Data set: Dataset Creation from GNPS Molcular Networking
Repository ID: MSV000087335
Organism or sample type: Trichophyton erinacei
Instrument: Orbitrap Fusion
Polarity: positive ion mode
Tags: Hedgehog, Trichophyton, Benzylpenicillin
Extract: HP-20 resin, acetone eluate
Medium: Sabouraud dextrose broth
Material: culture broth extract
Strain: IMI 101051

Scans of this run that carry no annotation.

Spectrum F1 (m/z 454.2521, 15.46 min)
[426.2981|100, 341.1691|30, 427.2141|21, 436.2521|9, 409.2390|6, 342.1651|4, 340.2831|4, 313.2191|3, 410.3051|3, 284.1701|2]

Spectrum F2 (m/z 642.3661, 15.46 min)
[454.2740|100, 426.3151|30, 455.3030|13, 341.2551|7, 427.3101|5, 302.0830|2]

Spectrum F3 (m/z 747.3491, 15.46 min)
[719.3590|100, 729.3481|74, 650.3260|41, 720.3860|39, 730.2810|32, 728.3200|31, 634.3210|29, 718.3721|20, 711.3940|18, 649.2810|15]

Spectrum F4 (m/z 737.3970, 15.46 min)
[550.2280|100, 467.2001|58, 663.3060|40, 652.2991|35, 720.2860|29, 482.1901|24, 551.2790|23, 664.2261|20, 385.2510|19, 522.3210|17]

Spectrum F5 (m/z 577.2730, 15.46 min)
[549.2911|100, 478.2461|31, 550.3110|18, 548.2170|11, 464.1331|8, 463.3011|7, 381.0890|7, 465.0640|7, 558.2711|6, 559.3210|6]

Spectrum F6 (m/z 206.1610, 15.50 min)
[180.0541|100, 178.1001|39, 179.0630|25, 192.0890|17, 167.0831|16, 188.0670|13, 181.0451|12, 189.0230|9, 191.0670|6, 203.0140|6]

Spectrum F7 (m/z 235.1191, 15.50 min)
[206.1170|100, 207.1190|73, 208.0851|25, 217.0941|17, 205.1071|14, 193.0831|11, 180.1291|10, 218.0881|3, 192.0951|2, 194.0941|2]

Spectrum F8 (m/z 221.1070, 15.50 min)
[216.0651|100, 193.1181|95, 217.1151|49, 194.0820|33, 215.0590|28, 218.0481|13, 195.1331|11, 192.1021|11, 166.1261|7, 203.0770|6]

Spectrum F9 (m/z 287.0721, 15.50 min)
[241.2111|100, 270.0771|84, 258.0651|84, 259.0381|69, 268.1521|66, 269.1211|37, 240.1170|35, 272.0581|34, 230.0720|32, 202.0230|24]

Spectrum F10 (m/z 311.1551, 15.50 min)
[293.0800|100, 283.1701|44, 294.1000|24, 265.1710|14, 284.2031|11, 266.1271|11, 282.2861|6, 255.1111|6, 256.0821|5, 233.1431|5]

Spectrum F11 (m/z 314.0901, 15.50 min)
[272.0741|100, 285.1060|66, 295.0921|33, 296.0871|32, 286.1741|31, 270.1350|24, 272.9810|18, 269.0670|17, 267.1131|14, 268.1230|9]

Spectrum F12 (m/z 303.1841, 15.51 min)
[275.1171|100, 285.1291|84, 286.1081|77, 276.1490|43, 243.1461|36, 257.1430|35, 258.1360|34, 261.1190|28, 233.0301|21, 247.0961|21]

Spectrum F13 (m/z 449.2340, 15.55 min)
[318.1190|100, 279.1541|99, 171.0731|25, 431.2131|21, 403.2721|18, 336.1701|18, 319.0500|15, 280.1291|10, 290.1221|6, 205.1221|5]

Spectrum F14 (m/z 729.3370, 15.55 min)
[711.3480|100, 712.3500|31, 701.3500|26, 616.1730|8, 702.2740|8, 601.2120|4, 713.5530|3, 488.1861|3, 684.2961|3, 514.2501|3]

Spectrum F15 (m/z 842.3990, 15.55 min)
[824.4351|100, 564.2311|54, 825.5031|43, 565.2380|22, 729.3791|19, 807.3141|13, 449.2131|13, 814.3780|12, 728.2801|12, 711.1851|12]

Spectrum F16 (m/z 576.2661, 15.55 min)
[558.2910|100, 548.2780|69, 445.1761|55, 559.2700|52, 557.2791|34, 530.2560|30, 540.2300|30, 549.2430|28, 531.2040|24, 446.1590|21]

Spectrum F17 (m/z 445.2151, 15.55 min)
[417.2180|100, 298.0701|50, 427.1481|42, 400.0630|38, 418.1611|28, 399.1530|23, 428.1861|20, 314.0531|18, 382.1070|11, 401.0900|10]

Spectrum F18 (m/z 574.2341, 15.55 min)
[557.2430|100, 556.1291|79, 547.2621|61, 546.2070|52, 443.1801|31, 531.3690|24, 462.0930|23, 461.0880|21, 529.1950|20, 444.1090|19]

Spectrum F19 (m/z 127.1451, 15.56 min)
[99.1061|100, 82.0721|42, 69.9941|14, 98.0021|6, 100.0170|4]

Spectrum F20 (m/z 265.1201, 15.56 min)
[236.1111|100, 247.0151|42, 237.1250|31, 223.0430|23, 222.1351|22, 246.1470|13, 167.1231|13, 235.0761|11, 193.1841|10, 219.1101|9]

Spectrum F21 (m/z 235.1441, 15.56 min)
[193.1131|100, 207.1530|31, 178.9961|31, 150.0561|21, 217.0661|20, 166.9801|16, 206.0610|12, 218.1221|10, 122.0530|9, 208.1721|7]

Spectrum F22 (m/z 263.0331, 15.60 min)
[206.0791|100, 235.0661|56, 207.0780|47, 234.0581|15, 217.0751|14, 236.0951|14, 208.0291|13, 221.0451|11, 205.1531|11, 245.0671|7]

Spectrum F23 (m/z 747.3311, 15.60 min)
[729.2210|100, 719.3771|96, 634.3121|64, 650.2630|60, 649.2960|47, 577.3130|36, 720.3620|33, 730.3691|32, 728.2820|25, 702.2791|24]

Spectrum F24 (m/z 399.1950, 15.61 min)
[284.1490|100, 286.0961|60, 371.1511|54, 171.0761|53, 285.0450|29, 256.0291|21, 143.0310|15, 327.2151|14, 372.2230|14, 229.0611|9]

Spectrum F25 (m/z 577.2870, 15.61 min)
[549.2300|100, 478.1781|48, 550.2870|17, 479.1371|14, 381.2010|8, 382.0410|3, 464.2281|3, 463.1320|3, 559.1761|2]

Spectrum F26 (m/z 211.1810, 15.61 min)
[193.0731|100, 169.1041|68, 167.0711|12, 194.0751|10, 170.0650|6, 185.1111|2]

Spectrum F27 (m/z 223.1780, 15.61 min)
[167.0651|100, 195.0461|36, 185.0711|16, 168.0500|12, 206.0821|10, 205.0921|6, 196.0091|5, 213.0781|4, 186.0281|3]

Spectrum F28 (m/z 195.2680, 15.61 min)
[167.0251|100, 192.0851|34, 185.1281|26, 191.0901|16, 168.0001|14, 193.0781|9, 169.0740|5, 166.2081|5]

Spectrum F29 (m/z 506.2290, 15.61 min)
[431.1931|100, 403.1811|50, 318.1611|49, 432.2070|25, 319.1230|12, 404.1141|11, 488.2180|8, 336.1291|8, 171.1151|5, 233.1621|3]

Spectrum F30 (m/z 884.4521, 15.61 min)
[866.4310|100, 856.4410|55, 771.4041|24, 867.4620|21, 714.2930|16, 601.3011|10, 753.2900|8, 857.4271|8, 686.5350|7, 868.3931|7]

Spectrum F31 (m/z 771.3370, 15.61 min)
[753.3361|100, 743.3881|49, 754.3431|45, 658.3290|18, 744.4100|17, 601.2720|13, 659.2090|13, 657.2460|11, 602.2980|9, 556.2661|7]

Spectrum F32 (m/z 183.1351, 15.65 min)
[155.1241|100, 138.1761|100, 127.1111|12, 156.0841|8, 69.9430|5, 139.1831|4, 83.9770|2]

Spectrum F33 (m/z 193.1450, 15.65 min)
[175.1631|100, 105.1341|35, 165.0661|18, 107.0551|17, 166.1171|16, 70.0770|11, 133.1611|10, 119.1531|8, 152.0331|7, 135.1710|7]

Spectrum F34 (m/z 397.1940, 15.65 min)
[281.1181|100, 379.1511|28, 282.0921|19, 305.1490|19, 203.0991|14, 369.1651|9, 265.1221|8, 191.0960|7, 378.1371|6, 380.0831|6]

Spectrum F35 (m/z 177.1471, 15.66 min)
[160.0231|100, 121.0941|74, 160.9071|22, 149.0960|16, 159.0711|8, 122.0200|8, 135.0850|7, 150.0941|7, 148.0770|5, 105.1300|5]

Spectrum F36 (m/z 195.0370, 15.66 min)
[167.0471|100, 185.0831|25, 138.0551|5, 176.0521|4, 146.1190|3, 126.1471|3, 168.0851|2]

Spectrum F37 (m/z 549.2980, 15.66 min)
[531.2090|100, 521.2131|77, 532.2291|72, 522.2811|48, 503.0690|32, 436.0731|31, 504.1431|30, 533.3441|23, 505.2271|18, 435.1230|17]

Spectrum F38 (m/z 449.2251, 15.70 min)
[318.1701|100, 279.1681|90, 431.2081|20, 171.0791|19, 336.1161|19, 403.2081|17, 319.1211|15, 280.1360|13, 290.0771|8, 143.0731|6]

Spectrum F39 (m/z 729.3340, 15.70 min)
[711.3010|100, 712.2880|36, 701.3561|25, 702.3251|7, 713.1541|7, 601.4000|5, 684.3181|5, 598.3091|5, 599.2001|4, 710.5571|4]

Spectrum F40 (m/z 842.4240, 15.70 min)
[824.3730|100, 564.3030|74, 825.4271|56, 814.5331|28, 823.2671|24, 711.3351|24, 729.3380|17, 654.3051|13, 813.3021|11, 712.2471|11]

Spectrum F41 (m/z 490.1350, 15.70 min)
[442.1190|100, 472.1211|44, 444.1300|25, 309.1011|21, 443.1200|20, 473.0961|12, 327.0830|12, 445.1161|6, 281.0981|4, 310.0540|3]

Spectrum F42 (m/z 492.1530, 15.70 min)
[443.1521|100, 473.1841|51, 445.1740|26, 310.0790|15, 309.0481|9, 444.1301|8, 328.1051|8, 442.1481|6, 455.2101|6, 474.1171|5]

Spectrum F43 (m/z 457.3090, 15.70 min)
[439.3080|100, 421.3430|23, 440.3130|21, 371.2600|11, 411.1861|10, 438.2780|10, 430.1181|8, 312.2071|7, 429.2641|6, 428.3201|5]

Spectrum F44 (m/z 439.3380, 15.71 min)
[421.3690|100, 422.1920|33, 353.1221|19, 269.1941|14, 403.2720|13, 201.1430|10, 341.1871|9, 365.2070|8, 354.1520|8, 393.2000|7]

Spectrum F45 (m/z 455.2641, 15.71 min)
[438.2010|100, 437.2860|93, 428.2180|63, 427.1731|54, 410.0741|46, 392.1100|28, 312.1051|25, 419.3931|19, 261.1831|18, 343.1190|18]

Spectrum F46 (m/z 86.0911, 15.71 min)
[67.9961|100, 69.0230|42, 57.9750|14]

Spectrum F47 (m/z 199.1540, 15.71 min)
[85.9991|100, 136.1601|56, 153.1201|50, 171.1640|37, 154.0721|26, 181.1711|23, 143.0581|22, 172.1631|11, 170.1431|4, 67.9980|4]

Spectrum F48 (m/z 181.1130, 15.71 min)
[153.1511|100, 86.1071|54, 70.0200|16, 113.0421|14, 136.1351|10, 124.1151|8, 165.0581|5, 68.0711|5, 154.1151|5, 164.1081|2]

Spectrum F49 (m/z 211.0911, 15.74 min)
[193.0641|100, 169.0951|75, 167.0181|14, 194.0671|13, 170.1651|10, 205.0801|5, 206.0661|3, 185.0661|3, 211.0880|3, 194.9610|2]

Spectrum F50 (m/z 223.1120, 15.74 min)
[167.1091|100, 195.1301|34, 185.0461|19, 206.0200|14, 168.0331|13, 196.1311|7, 205.1460|5, 213.0791|5, 207.0511|3, 186.1741|2]

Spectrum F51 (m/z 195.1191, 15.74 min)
[167.0941|100, 185.0371|28, 192.0531|27, 191.1300|9, 164.9741|4, 167.9760|4, 168.9770|4, 153.0070|3, 193.1770|3, 127.0630|3]

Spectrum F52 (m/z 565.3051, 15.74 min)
[452.2590|100, 537.2870|54, 453.1901|16, 538.2850|7, 395.1821|6, 536.5751|3, 520.2801|3, 463.2400|2]

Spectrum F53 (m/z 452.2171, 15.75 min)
[424.1871|100, 395.2401|80, 367.2370|23, 425.1870|18, 396.2211|14, 434.2190|9, 267.2321|5, 368.1960|5, 199.1490|4, 268.0780|2]

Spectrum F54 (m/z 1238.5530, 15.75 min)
[1220.5271|100, 1221.5731|36, 1210.6710|34, 1219.5470|18, 1211.6261|17, 1209.6180|12, 1125.4830|11, 955.4240|11, 1202.4911|11, 1012.4731|10]

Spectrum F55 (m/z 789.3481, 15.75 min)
[601.3500|100, 602.2911|30, 573.3591|25, 574.3381|12, 431.1770|7, 488.1890|7, 584.2040|4, 771.3141|4, 489.3551|4, 556.3271|3]

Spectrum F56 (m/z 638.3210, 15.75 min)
[620.3000|100, 610.2281|21, 621.2810|19, 619.2700|10, 563.3240|8, 602.3041|8, 611.3430|7, 525.2010|6, 412.1411|6, 421.2061|6]

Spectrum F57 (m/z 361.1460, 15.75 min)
[242.0811|100, 343.0651|61, 214.0680|39, 344.0831|22, 260.1281|19, 243.0691|15, 232.0851|11, 215.0811|8, 317.1981|7, 316.0780|7]

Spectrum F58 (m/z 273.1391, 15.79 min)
[205.0550|100, 217.0801|41, 188.0421|31, 255.1461|20, 206.0260|11, 160.0741|5, 231.0611|5, 162.0851|4, 256.0830|3, 218.1081|3]

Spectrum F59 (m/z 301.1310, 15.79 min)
[273.1691|100, 274.0061|13, 283.1501|12, 282.2271|9, 272.2621|7, 255.1111|6, 254.1340|6, 284.0551|6, 259.1931|3, 256.0211|3]

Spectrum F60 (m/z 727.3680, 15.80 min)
[598.3940|100, 610.4150|45, 599.3390|39, 709.2271|38, 539.3210|21, 710.1340|19, 417.4581|13, 611.2460|12, 614.2261|11, 708.3320|9]

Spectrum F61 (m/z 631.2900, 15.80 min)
[603.2891|100, 518.1951|67, 587.3370|57, 586.3320|31, 602.3580|31, 613.3591|19, 447.1910|17, 445.3251|17, 588.2501|17, 517.2200|12]

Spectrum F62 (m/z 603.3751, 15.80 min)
[586.3260|100, 587.2590|36, 483.2341|22, 518.2540|16, 558.2930|8, 440.1731|8, 585.3461|7, 474.3501|7, 402.2921|7, 439.0790|6]

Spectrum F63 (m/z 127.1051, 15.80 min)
[99.1371|100, 69.9751|12, 98.0491|5, 100.0121|3]

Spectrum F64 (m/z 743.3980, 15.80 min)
[629.3340|100, 482.2570|56, 601.3210|48, 630.3041|38, 369.1781|36, 602.2861|20, 454.2521|17, 483.2350|15, 298.2061|14, 270.1501|13]

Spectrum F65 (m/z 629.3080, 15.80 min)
[601.3411|100, 516.1921|43, 482.2321|43, 602.2260|22, 600.3741|13, 483.1371|10, 400.0871|10, 369.3101|10, 611.3171|9, 584.2160|9]

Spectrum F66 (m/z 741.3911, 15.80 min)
[723.3311|100, 724.3730|68, 713.2631|29, 714.2900|23, 628.1111|21, 706.2971|18, 678.3611|17, 629.1780|15, 696.3470|14, 680.2170|14]

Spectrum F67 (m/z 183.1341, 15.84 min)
[155.1341|100, 138.1511|94, 156.0890|8, 70.0011|4, 139.1301|3, 86.0630|2]

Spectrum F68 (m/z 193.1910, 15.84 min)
[175.1171|100, 105.1000|35, 166.0481|28, 165.0841|25, 107.0891|22, 69.9871|17, 151.9741|12, 119.1471|12, 176.0211|11, 138.1130|10]

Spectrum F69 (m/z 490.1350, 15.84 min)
[442.1131|100, 472.1630|60, 309.1441|31, 444.1100|25, 443.1440|22, 473.1740|18, 327.0601|14, 471.2910|9, 445.1241|9, 426.0630|6]

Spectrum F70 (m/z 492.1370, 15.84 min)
[443.1481|100, 473.1371|68, 445.1550|32, 310.0881|22, 474.1060|13, 309.1381|10, 444.0471|9, 455.2291|9, 463.2291|8, 446.0821|7]

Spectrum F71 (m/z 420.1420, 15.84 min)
[291.0751|100, 374.1410|24, 292.0431|20, 402.1090|7, 375.0950|7, 247.0891|5, 392.1281|3, 403.1331|3, 263.0831|3, 401.2600|2]

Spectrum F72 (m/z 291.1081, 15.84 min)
[263.1021|100, 247.1170|25, 281.1041|24, 264.0240|6, 248.0471|4]

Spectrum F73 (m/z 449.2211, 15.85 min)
[318.0821|100, 279.2060|89, 431.2151|22, 171.0311|19, 403.1971|18, 319.0511|16, 280.1630|15, 336.0871|12, 432.1620|6, 273.1690|4]

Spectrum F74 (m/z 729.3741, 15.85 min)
[711.3011|100, 712.3810|29, 701.3571|24, 616.2151|10, 702.4861|9, 684.3981|5, 514.1220|5, 601.2620|5, 559.3140|5, 627.1770|4]

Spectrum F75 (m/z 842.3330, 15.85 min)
[824.3801|100, 564.2220|45, 825.3110|42, 823.2610|27, 711.3271|25, 815.3331|24, 785.3071|19, 565.2350|19, 449.2821|18, 795.5911|18]

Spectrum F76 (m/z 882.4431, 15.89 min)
[769.3940|100, 854.4431|49, 712.3771|28, 599.3101|13, 770.4330|13, 601.2971|11, 571.2911|8, 855.4401|8, 573.2930|4, 713.3691|4]

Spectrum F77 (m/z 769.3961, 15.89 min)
[712.3691|100, 599.2720|74, 713.3901|74, 571.2831|68, 488.2150|44, 741.4540|40, 460.2370|29, 452.2601|27, 600.2601|25, 656.2850|23]

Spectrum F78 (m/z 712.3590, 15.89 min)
[599.2621|100, 571.3091|29, 600.2870|26, 684.3541|16, 572.2501|12, 685.3760|6, 452.2411|5, 502.2971|3, 431.4510|3, 318.1920|3]

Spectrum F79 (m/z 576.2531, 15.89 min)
[558.2601|100, 548.2571|89, 445.2080|57, 559.2551|50, 540.2480|50, 547.2930|49, 549.2711|34, 429.1411|34, 557.1800|33, 464.2170|23]

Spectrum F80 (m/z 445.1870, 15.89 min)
[417.1761|100, 298.1040|60, 400.2121|36, 427.2151|26, 418.2350|19, 314.1540|17, 399.1631|17, 331.9571|12, 401.0941|12, 428.1380|12]

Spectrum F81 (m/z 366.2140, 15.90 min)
[235.0821|100, 207.1661|25, 348.1830|16, 236.0591|4]

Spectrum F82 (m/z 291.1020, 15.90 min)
[263.1220|100, 281.0641|21, 247.0971|12, 264.0691|4, 281.9160|2, 248.0780|2]

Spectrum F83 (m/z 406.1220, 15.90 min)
[291.0670|100, 292.0660|23, 247.1141|20, 388.1170|6, 378.1431|6, 387.2080|3, 248.0981|3, 360.0881|3, 275.0510|3, 389.0921|2]

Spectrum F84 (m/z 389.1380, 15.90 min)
[343.1540|100, 344.1460|32, 361.1221|11, 371.1560|10, 372.2010|9, 360.1111|9, 261.0691|8, 370.2630|8, 345.1001|5, 362.2131|5]

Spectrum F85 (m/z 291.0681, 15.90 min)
[246.9991|100, 248.0601|16, 263.1090|13, 262.2261|4]

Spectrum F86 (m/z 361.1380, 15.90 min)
[242.0471|100, 343.0970|82, 214.0761|57, 344.1311|38, 242.9170|19, 317.1691|14, 342.0670|14, 276.0471|14, 318.1901|13, 314.9320|13]

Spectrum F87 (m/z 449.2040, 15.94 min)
[318.0860|100, 279.1591|88, 171.0470|27, 319.0891|24, 336.1060|23, 431.2261|22, 280.1811|14, 403.1261|8, 337.0180|4, 204.9661|4]

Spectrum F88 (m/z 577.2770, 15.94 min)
[446.1431|100, 449.2391|79, 559.1730|31, 447.1301|25, 299.1680|17, 418.1750|17, 560.2791|15, 450.2601|14, 558.5021|7, 451.0190|4]

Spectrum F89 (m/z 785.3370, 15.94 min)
[767.3260|100, 766.4651|71, 768.2950|54, 671.1720|29, 740.2510|28, 758.3751|23, 672.3210|21, 750.2400|20, 507.3741|18, 597.2061|17]

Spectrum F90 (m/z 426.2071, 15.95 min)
[408.2071|100, 265.0930|86, 378.1341|77, 407.1850|56, 261.1660|56, 398.1460|50, 295.1400|42, 409.1581|41, 379.1920|40, 380.1501|36]

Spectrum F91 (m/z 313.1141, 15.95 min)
[257.0581|100, 285.1501|54, 257.9921|21, 183.1391|9, 286.0221|9, 284.1170|7, 239.0811|7, 267.2461|6, 294.3201|6, 256.0810|6]

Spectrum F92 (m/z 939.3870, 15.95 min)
[723.3491|100, 882.3831|79, 883.4011|48, 811.3281|44, 921.3821|31, 655.2521|30, 724.4051|28, 698.3590|27, 641.2750|18, 812.3930|18]

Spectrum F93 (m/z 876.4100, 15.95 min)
[763.3851|100, 791.4031|82, 706.3231|69, 764.3721|43, 595.3610|41, 792.3801|40, 593.2380|35, 707.2961|33, 723.3740|32, 666.3311|20]

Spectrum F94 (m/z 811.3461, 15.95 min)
[754.2421|100, 595.2961|70, 641.3141|49, 698.3041|44, 793.3050|36, 596.3901|30, 755.3390|29, 642.2501|20, 482.2340|19, 623.2930|18]

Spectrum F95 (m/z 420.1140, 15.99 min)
[291.0871|100, 374.0951|26, 292.0500|22, 402.1960|13, 375.0831|8, 401.2061|6, 392.1611|5, 403.1521|4, 309.1051|4, 247.0591|3]

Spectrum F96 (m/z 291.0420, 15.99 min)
[263.0581|100, 247.1631|32, 281.1000|24, 263.7030|8, 248.0561|3]

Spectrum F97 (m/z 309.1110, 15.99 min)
[291.0941|100, 292.0700|19, 280.1680|4]

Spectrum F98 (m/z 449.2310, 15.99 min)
[318.1391|100, 279.1611|76, 171.1361|19, 336.1421|17, 403.3051|17, 431.2231|14, 319.1221|13, 280.1331|12, 290.1410|6, 346.2281|4]

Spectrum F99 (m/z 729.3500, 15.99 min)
[711.3491|100, 712.3600|29, 701.3251|27, 702.2151|8, 601.3171|8, 616.2570|8, 598.2690|6, 514.2311|6, 658.2590|5, 617.3730|4]

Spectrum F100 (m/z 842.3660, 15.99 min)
[824.3890|100, 564.2491|55, 823.3230|44, 825.4460|37, 729.3970|17, 714.3831|16, 797.2930|16, 814.4871|15, 431.2801|15, 654.2831|14]
